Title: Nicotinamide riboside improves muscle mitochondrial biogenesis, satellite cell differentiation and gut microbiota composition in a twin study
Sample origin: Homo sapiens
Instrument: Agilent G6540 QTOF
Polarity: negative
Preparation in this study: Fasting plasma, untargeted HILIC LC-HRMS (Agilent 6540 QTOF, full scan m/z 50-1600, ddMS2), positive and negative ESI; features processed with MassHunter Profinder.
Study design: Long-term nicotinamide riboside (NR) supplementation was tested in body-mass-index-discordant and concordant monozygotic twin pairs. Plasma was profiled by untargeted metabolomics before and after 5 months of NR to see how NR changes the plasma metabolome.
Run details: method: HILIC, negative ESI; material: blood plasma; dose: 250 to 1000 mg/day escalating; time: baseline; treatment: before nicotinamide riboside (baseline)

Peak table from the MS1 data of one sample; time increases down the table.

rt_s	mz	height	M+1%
532	458.993	1.2e3	-
532	580.996	1.0e3	-
532	583.000	1.0e3	-
532	308.993	1.3e3	-
532	390.993	1.0e3	-
533	452.996	1.2e3	-
533	482.997	1.2e3	-
533	434.992	1.1e3	-
533	336.991	1.1e3	-
533	424.995	1.1e3	-
533	302.990	1.0e3	-
533	554.998	1.0e3	-
534	276.993	1.5e3	-
534	240.994	1.2e3	-
534	522.992	1.0e3	-
535	654.998	1.0e3	-
535	390.999	1.4e3	-
535	376.993	1.3e3	-
535	466.997	1.2e3	-
535	254.991	1.1e3	-
536	294.988	1.1e3	-
536	296.996	1.1e3	-
537	404.994	1.1e3	-
537	384.991	1.0e3	-
538	358.995	1.5e3	-
538	306.995	1.2e3	-
538	320.999	1.1e3	-
538	324.992	1.4e3	-
538	519.002	1.3e3	-
538	226.990	1.2e3	-
539	438.996	1.3e3	-
540	418.992	1.3e3	-
540	564.998	1.1e3	-
540	488.997	1.0e3	-
541	244.990	1.5e3	-
541	566.997	1.2e3	-
541	680.999	1.0e3	-
542	318.988	1.4e3	-
542	729.000	1.1e3	-
542	390.993	1.1e3	-
543	388.994	1.1e3	-
543	494.999	1.1e3	-
543	549.000	1.2e3	-
543	432.997	1.2e3	-
543	442.993	1.1e3	-
544	518.993	1.1e3	-
545	340.999	1.1e3	-
545	256.989	1.1e3	-
545	320.996	1.0e3	-
545	226.994	1.4e3	-
545	520.994	1.1e3	-
546	368.991	1.2e3	-
546	422.995	1.1e3	-
546	490.995	1.1e3	-
546	408.992	1.5e3	-
546	258.999	1.1e3	-
546	294.984	1.1e3	-
546	410.991	1.1e3	-
546	384.996	1.0e3	-
548	468.991	1.1e3	-
548	452.991	1.1e3	-
548	448.996	1.1e3	-
548	620.998	1.0e3	-
548	350.993	1.3e3	-
548	228.991	1.2e3	-
548	382.998	1.1e3	-
548	436.991	1.0e3	-
549	542.994	1.1e3	-
549	530.999	1.1e3	-
549	502.999	1.1e3	-
550	456.992	1.2e3	-
550	346.995	1.1e3	-
550	446.991	1.0e3	-
551	490.994	1.3e3	-
551	630.996	1.2e3	-
551	420.988	1.0e3	-
551	368.987	1.5e3	-
551	370.994	1.3e3	-
551	244.986	1.2e3	-
551	470.996	1.1e3	-
552	308.997	1.7e3	-
552	458.993	1.3e3	-
552	358.992	1.3e3	-
552	534.998	1.1e3	-
553	516.996	1.1e3	-
554	440.995	1.4e3	-
554	454.998	1.3e3	-
555	318.988	1.2e3	-
555	286.991	1.1e3	-
556	324.995	1.0e3	-
556	522.996	1.0e3	-
556	498.995	1.0e3	-
556	704.992	1.0e3	-
556	300.992	1.3e3	-
556	342.989	1.0e3	-
556	320.999	1.0e3	-
556	382.992	1.0e3	-
557	386.991	1.3e3	-
557	390.998	1.2e3	-
557	406.994	1.2e3	-
